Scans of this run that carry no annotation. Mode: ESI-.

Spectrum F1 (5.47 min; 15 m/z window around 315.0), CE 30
less abundant [8-33%]: [61.99 118.96 178.95 264.90]
abundant [>33%]: [146.96 150.95 174.96 183.01 236.90 311.17]

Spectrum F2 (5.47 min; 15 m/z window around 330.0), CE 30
low abundance [<8%]: [161.02]
less abundant [8-33%]: [146.96 174.95 184.02 236.91 262.94 294.10 326.19]
abundant [>33%]: [183.01 325.18]

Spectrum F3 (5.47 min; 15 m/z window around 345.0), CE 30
less abundant [8-33%]: [238.94 282.93]
abundant [>33%]: [146.96 180.96 183.01 220.93 266.93 310.92 339.20 339.29]

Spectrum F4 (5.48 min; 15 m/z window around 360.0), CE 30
less abundant [8-33%]: [220.93 334.91]
abundant [>33%]: [130.98 146.96 174.96 236.90 264.90 278.92 306.91 326.90]

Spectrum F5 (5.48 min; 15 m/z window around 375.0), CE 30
less abundant [8-33%]: [102.99 210.07 216.97 278.92 306.91 334.91 362.91]
abundant [>33%]: [130.98 146.96 174.96]

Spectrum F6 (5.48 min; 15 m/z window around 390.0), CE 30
less abundant [8-33%]: [102.99 118.96 204.95 220.93 248.92 260.94]
abundant [>33%]: [130.98 146.96 174.96 232.95]

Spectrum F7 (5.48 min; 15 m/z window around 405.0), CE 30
less abundant [8-33%]: [118.96 130.98 132.98 158.98 160.98 220.93 248.92 276.92]
abundant [>33%]: [146.96 174.95]

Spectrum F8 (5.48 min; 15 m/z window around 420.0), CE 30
low abundance [<8%]: [366.88]
less abundant [8-33%]: [118.96 130.98 132.98 158.98 160.98 276.92 304.91]
abundant [>33%]: [146.96 174.96]

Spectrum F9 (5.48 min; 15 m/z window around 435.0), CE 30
low abundance [<8%]: [175.96 264.90 382.86 400.87 410.85 434.87]
less abundant [8-33%]: [118.96 304.91]
abundant [>33%]: [146.96 174.96]

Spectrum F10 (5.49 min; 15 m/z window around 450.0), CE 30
less abundant [8-33%]: [236.91 310.87 328.88 338.87 366.86 410.85]
abundant [>33%]: [118.96 146.96 174.96 264.90]

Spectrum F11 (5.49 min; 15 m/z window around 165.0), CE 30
less abundant [8-33%]: [90.97 131.98 136.93]
abundant [>33%]: [68.99 102.99 104.99 118.96 130.98 132.98 146.96]

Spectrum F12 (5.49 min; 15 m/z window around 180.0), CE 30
low abundance [<8%]: [174.95]
abundant [>33%]: [118.96 146.96]

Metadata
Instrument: Thermo Q Exactive Orbitrap
Study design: Affinity purification of His-tagged E. coli essential enzymes and transcription factors overexpressed in E. coli, followed by LC-MS of co-purified endogenous small molecule ligands. Each bait protein was pulled down from cells grown in terrific broth, with standard mixes run for compound identification.
Run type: standard
Method: negative ion mode, C18 reversed phase
Material: small molecule standard mixes
Run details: sample source: standards (STD); chromatography: Reversed phase; Thermo Hypersil GOLD aQ C18 (100 x 2.1mm,1.9um)
Project: The native small molecule interaction landscape of transcription factors and essential enzymes in E. coli
